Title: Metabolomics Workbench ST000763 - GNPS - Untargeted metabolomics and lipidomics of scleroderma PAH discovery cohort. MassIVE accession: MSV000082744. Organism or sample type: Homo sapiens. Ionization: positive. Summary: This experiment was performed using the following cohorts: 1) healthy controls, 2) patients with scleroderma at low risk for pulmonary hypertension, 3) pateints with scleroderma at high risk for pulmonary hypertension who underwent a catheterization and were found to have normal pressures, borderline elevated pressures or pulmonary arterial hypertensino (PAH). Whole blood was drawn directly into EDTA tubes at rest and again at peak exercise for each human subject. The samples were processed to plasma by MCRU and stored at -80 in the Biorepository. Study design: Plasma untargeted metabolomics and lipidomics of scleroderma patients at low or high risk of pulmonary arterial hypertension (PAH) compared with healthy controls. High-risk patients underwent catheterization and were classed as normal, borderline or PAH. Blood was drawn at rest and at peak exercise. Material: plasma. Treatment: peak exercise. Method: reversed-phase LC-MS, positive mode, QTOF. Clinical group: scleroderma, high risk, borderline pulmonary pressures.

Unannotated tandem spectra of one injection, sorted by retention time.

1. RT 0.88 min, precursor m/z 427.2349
58.893(5)
59.063(30)
88.118(1)
100.113(11)
101.112(2)
101.118(4)
101.122(3)
175.016(2)
323.020(10)
323.034(2)
344.988(6)
409.116(6)
410.323(5)
427.231(100)

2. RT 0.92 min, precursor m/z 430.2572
88.077(10)
88.114(21)
105.069(3)
133.065(81)
251.128(69)
279.126(9)
385.204(14)
413.194(18)
430.261(100)

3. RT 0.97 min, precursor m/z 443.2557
55.059(1)
59.063(20)
84.091(2)
100.111(19)
101.104(1)
101.116(8)
119.087(5)
172.953(3)
256.973(5)
257.006(3)
263.122(4)
264.122(2)
278.969(3)
320.978(2)
339.009(6)
383.149(2)
398.199(4)
443.257(100)

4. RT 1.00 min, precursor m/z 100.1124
53.042(4)
55.058(100)
83.088(73)
100.115(61)

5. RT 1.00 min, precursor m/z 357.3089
59.063(100)
100.111(7)
143.154(7)
148.900(7)
166.096(11)
171.077(7)
228.053(17)
339.201(10)
340.176(21)
340.357(5)
357.310(84)

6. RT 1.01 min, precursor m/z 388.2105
111.040(5)
133.068(11)
133.089(11)
173.138(6)
174.131(22)
175.012(19)
220.103(14)
237.157(11)
315.128(29)
315.147(38)
353.201(36)
371.197(100)
371.223(21)
371.322(64)
388.211(92)

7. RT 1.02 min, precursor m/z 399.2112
59.063(7)
98.984(10)
100.115(24)
101.109(7)
119.085(100)
129.063(9)
133.061(6)
135.083(8)
157.096(4)
199.074(22)
227.038(10)
227.055(10)
235.147(14)
256.960(26)
256.979(8)
283.105(9)
299.166(57)
338.966(96)
343.120(25)

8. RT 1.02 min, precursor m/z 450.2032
59.070(8)
100.111(7)
100.120(7)
119.082(40)
135.080(6)
371.896(5)
389.992(24)
433.163(100)

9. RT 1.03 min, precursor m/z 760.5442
304.299(100)
760.543(16)

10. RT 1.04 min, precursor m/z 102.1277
58.068(7)
60.048(69)
60.085(12)
74.099(7)
102.130(100)

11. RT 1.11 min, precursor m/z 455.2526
59.063(41)
455.253(100)

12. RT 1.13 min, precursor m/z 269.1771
80.976(7)
82.979(5)
98.985(72)
99.989(5)
100.989(100)
155.048(13)
156.051(7)
157.052(15)
212.113(11)
213.113(17)
227.145(4)
269.175(26)

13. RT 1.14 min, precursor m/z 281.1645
57.073(7)
65.044(6)
121.030(8)
122.034(6)
123.032(5)
127.085(7)
135.082(6)
149.023(55)
150.026(81)
151.028(100)
161.037(8)
206.092(6)
207.093(9)
222.089(8)
225.104(10)
236.930(8)
239.146(11)
263.241(4)
281.165(86)

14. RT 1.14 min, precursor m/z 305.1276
98.975(5)
305.130(100)

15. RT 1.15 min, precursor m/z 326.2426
59.063(46)
60.071(11)
60.083(13)
84.077(14)
88.113(18)
98.985(100)
100.121(5)
133.067(36)
155.044(49)
211.108(58)
224.142(5)
239.127(5)
239.147(5)
266.171(6)
267.173(95)
309.223(12)
309.237(9)
326.242(81)

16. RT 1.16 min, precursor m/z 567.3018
289.153(41)
301.139(100)
383.254(5)
508.235(10)

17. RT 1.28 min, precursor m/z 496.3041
55.057(2)
83.086(2)
100.114(36)
119.088(5)
184.073(2)
263.132(3)
397.202(29)
478.322(2)
479.180(2)
479.200(4)
496.306(100)

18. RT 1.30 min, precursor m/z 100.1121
55.058(100)
83.087(73)
100.114(64)

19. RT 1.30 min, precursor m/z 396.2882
83.086(14)
100.114(75)
396.288(100)

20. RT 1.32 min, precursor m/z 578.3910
184.073(12)
502.327(7)
520.339(100)
578.392(12)

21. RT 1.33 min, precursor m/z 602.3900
184.073(11)
526.331(6)
544.339(100)
602.395(13)

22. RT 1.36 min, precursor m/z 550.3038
100.116(7)
104.102(6)
104.112(18)
119.087(21)
124.998(7)
147.066(11)
184.072(100)
185.076(53)
186.076(24)
203.011(20)
207.026(9)
221.083(53)
237.157(8)
281.056(11)
295.102(49)
337.016(8)
355.060(8)
369.126(30)
387.286(10)
393.072(10)
393.092(8)
429.918(9)
447.208(4)
449.147(21)
463.275(7)
477.119(5)
483.250(20)
491.266(6)
491.284(45)
507.237(7)
515.365(7)
515.389(9)
533.196(32)
533.247(73)
533.283(11)
542.339(7)

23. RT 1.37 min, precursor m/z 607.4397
184.072(13)
502.328(6)
520.339(100)
549.336(19)

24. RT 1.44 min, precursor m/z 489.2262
59.061(13)
59.066(6)
105.067(10)
204.016(3)
392.330(11)
489.230(100)

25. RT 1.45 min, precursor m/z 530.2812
100.113(17)
103.037(3)
203.181(2)
226.041(2)
269.221(2)
325.267(2)
330.280(3)
389.270(38)
410.155(2)
431.168(5)
471.243(10)
471.269(2)
530.284(100)

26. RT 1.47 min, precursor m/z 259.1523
98.975(80)
100.112(26)
111.014(8)
129.016(47)
158.011(100)
158.035(23)
185.082(85)
199.043(36)
259.153(30)

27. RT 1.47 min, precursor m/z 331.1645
59.069(7)
91.057(20)
92.061(21)
98.984(42)
129.020(5)
131.021(7)
138.996(28)
141.006(7)
149.024(38)
150.023(31)
150.034(7)
159.019(17)
174.986(16)
176.989(48)
187.092(16)
206.106(13)
214.069(17)
219.043(18)
220.125(55)
235.147(67)
253.011(5)
254.992(24)
271.951(15)
314.146(100)
331.165(49)

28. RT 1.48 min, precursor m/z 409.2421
127.092(2)
129.017(1)
135.024(4)
137.046(1)
163.022(4)
191.086(15)
193.103(1)
219.087(2)
224.065(2)
237.100(2)
255.104(5)
265.164(3)
267.162(12)
289.894(2)
293.157(7)
308.186(2)
311.170(8)
349.092(1)
349.123(2)
349.161(23)
349.222(4)
353.180(2)
367.230(6)
409.238(100)

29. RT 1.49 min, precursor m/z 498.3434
100.115(4)
104.105(2)
125.000(2)
171.113(2)
184.073(42)
185.077(18)
186.079(13)
372.971(5)
399.254(4)
480.331(3)
481.250(2)
498.344(100)

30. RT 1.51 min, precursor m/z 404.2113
68.999(4)
111.008(23)
112.014(7)
129.018(97)
130.020(34)
139.002(55)
140.005(27)
157.014(47)
158.017(22)
185.081(87)
186.084(67)
213.074(20)
214.079(21)
217.033(31)
218.037(19)
259.154(27)
260.156(56)
269.143(5)
270.143(12)
273.097(22)
274.102(30)
288.156(5)
329.159(23)
330.164(100)
361.227(6)
362.226(50)

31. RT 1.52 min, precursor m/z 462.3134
59.063(100)
60.065(13)
60.082(13)
100.109(9)
120.088(4)
147.026(4)
341.016(32)
427.312(6)
429.098(8)
445.115(30)
445.299(10)
445.336(16)

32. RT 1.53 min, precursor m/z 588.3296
55.057(1)
83.088(1)
100.114(11)
104.108(1)
105.069(2)
119.087(6)
133.067(3)
249.117(3)
369.169(7)
399.234(1)
427.266(5)
489.216(6)
489.253(4)
571.265(9)
588.323(100)

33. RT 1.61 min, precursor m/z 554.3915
184.073(14)
478.329(8)
496.339(100)
554.393(12)

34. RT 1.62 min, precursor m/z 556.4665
89.061(11)
133.086(25)
177.112(15)
327.202(5)
371.227(100)
497.344(6)
498.345(34)
521.421(10)
526.303(4)
539.415(20)

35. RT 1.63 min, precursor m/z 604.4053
184.072(10)
519.319(13)
546.356(100)
587.412(5)

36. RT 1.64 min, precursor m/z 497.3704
86.097(4)
104.108(21)
105.111(6)
125.000(7)
184.074(100)
185.077(31)
314.279(6)
479.333(51)

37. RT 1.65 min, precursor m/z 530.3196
100.112(5)
225.044(7)
431.215(100)
530.323(39)

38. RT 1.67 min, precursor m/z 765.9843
104.110(4)
459.245(15)
459.265(13)
518.290(5)
518.323(100)
765.992(39)

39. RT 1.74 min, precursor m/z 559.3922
59.063(13)
88.077(1)
119.088(4)
120.089(2)
127.114(1)
189.158(1)
207.167(1)
208.177(1)
259.206(2)
263.243(2)
281.248(8)
282.250(6)
299.259(2)
300.254(2)
300.277(1)
317.261(1)
317.271(4)
318.268(1)
318.286(1)
416.209(2)
439.165(13)
443.184(3)
499.132(3)
499.193(15)
499.220(5)
499.302(1)
524.435(3)
541.456(1)
542.180(1)
542.445(6)
559.397(100)

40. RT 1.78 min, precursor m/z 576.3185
100.113(13)
165.030(5)
183.042(12)
229.001(38)
379.100(10)
435.170(99)
477.215(83)
520.345(13)
559.298(17)
576.319(100)
